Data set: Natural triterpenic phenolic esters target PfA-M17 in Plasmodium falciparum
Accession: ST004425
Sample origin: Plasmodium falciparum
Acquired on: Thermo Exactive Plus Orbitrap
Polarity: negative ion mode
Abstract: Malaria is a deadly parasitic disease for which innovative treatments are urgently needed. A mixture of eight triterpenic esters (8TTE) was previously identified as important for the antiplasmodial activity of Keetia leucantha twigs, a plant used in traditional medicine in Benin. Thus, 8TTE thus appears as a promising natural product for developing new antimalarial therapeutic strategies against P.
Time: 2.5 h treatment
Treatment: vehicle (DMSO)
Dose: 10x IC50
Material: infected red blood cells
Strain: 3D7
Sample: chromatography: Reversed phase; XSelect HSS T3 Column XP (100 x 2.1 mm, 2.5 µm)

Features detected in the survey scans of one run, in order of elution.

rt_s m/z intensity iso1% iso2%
1263 507.414 3.9e5 - -
1264 367.295 1.9e6 23 -
1264 400.324 5.5e5 - -
1264 475.390 1.8e6 25 -
1264 755.659 1.7e6 52 12
1264 474.394 4.2e5 - -
1265 499.337 5.2e5 - -
1265 519.397 4.7e5 - -
1265 384.274 3.6e6 23 -
1266 365.279 3.1e6 23 -
1266 409.342 1.1e6 28 -
1267 369.274 3.1e6 21 -
1267 263.164 2.7e6 19 -
1267 429.295 1.9e6 25 7
1267 445.318 1.0e6 26 25
1267 384.253 9.2e5 27 -
1267 498.353 4.5e5 - -
1267 405.251 4.3e5 - -
1268 485.357 1.5e6 28 -
1268 430.326 6.8e5 20 -
1268 444.342 4.3e5 - -
1268 461.313 6.4e5 21 -
1269 272.222 3.3e6 17 -
1269 311.221 5.6e5 - -
1269 430.279 2.7e6 24 -
1269 428.336 8.8e5 24 -
1269 454.352 4.1e5 - -
1270 376.261 3.1e6 20 -
1270 443.383 1.3e6 29 -
1270 340.284 1.2e6 20 -
1270 493.326 7.6e5 33 -
1270 320.222 4.0e5 - -
1271 407.326 3.5e6 28 -
1271 391.272 1.8e6 21 33
1271 443.303 1.7e6 29 30
1271 353.316 6.9e5 23 -
1271 495.378 5.9e5 25 -
1271 441.368 4.6e5 26 -
1272 413.337 2.1e6 26 -
1272 393.311 1.4e6 25 -
1272 399.358 1.3e6 23 -
1272 290.211 6.3e5 - -
1272 321.253 4.0e5 - -
1272 389.293 3.9e5 - -
1273 368.327 2.2e6 23 -
1273 469.399 6.7e5 29 -
1273 342.263 5.0e5 - -
1273 424.341 1.6e6 26 -
1273 486.389 1.4e6 29 -
1273 470.358 6.3e5 24 -
1274 368.279 9.8e5 24 -
1274 468.378 4.1e5 - -
1274 371.326 3.8e5 - -
1275 469.435 3.1e6 30 5
1275 399.285 2.0e6 21 -
1275 465.331 3.6e6 29 -
1275 404.303 2.3e6 - -
1275 431.310 1.8e6 22 -
1275 371.290 1.7e6 21 -
1275 407.267 7.3e5 20 33
1275 406.300 7.2e5 27 -
1275 403.272 4.7e5 - -
1276 428.319 4.7e5 - -
1276 401.256 3.8e5 - -
1277 632.170 3.2e6 38 7
1277 425.300 3.2e6 27 -
1277 646.185 2.6e6 37 9
1277 290.175 8.0e5 - -
1277 485.430 4.6e5 37 -
1278 306.242 5.7e5 - -
1278 518.400 4.7e5 - -
1278 474.394 1.4e6 - -
1278 439.352 8.6e5 24 -
1278 339.198 6.2e5 - -
1278 378.336 4.6e5 - -
1278 423.285 4.0e5 - -
1279 346.238 1.2e6 15 -
1279 519.397 1.0e6 26 -
1279 827.753 8.8e5 50 -
1279 373.261 8.0e5 25 -
1279 837.701 7.3e5 56 -
1279 542.451 4.3e5 32 -
1279 412.317 1.2e6 22 14
1280 423.321 3.8e6 25 -
1281 495.342 1.9e6 27 -
1281 405.311 5.2e5 26 -
1281 507.378 4.6e5 30 -
1282 769.675 2.5e6 48 12
1282 401.337 1.2e6 23 -
1282 640.524 5.5e5 38 -
1282 316.227 4.0e5 - -
1283 415.329 1.1e6 23 -
1283 424.352 5.5e5 23 -
1283 777.607 4.2e5 38 -
1284 582.446 3.6e6 34 6
1284 399.321 2.5e6 22 -
1284 473.321 1.1e6 25 -
1284 418.289 9.2e5 - -
1284 515.404 6.3e5 32 -
1284 711.597 5.2e5 47 -
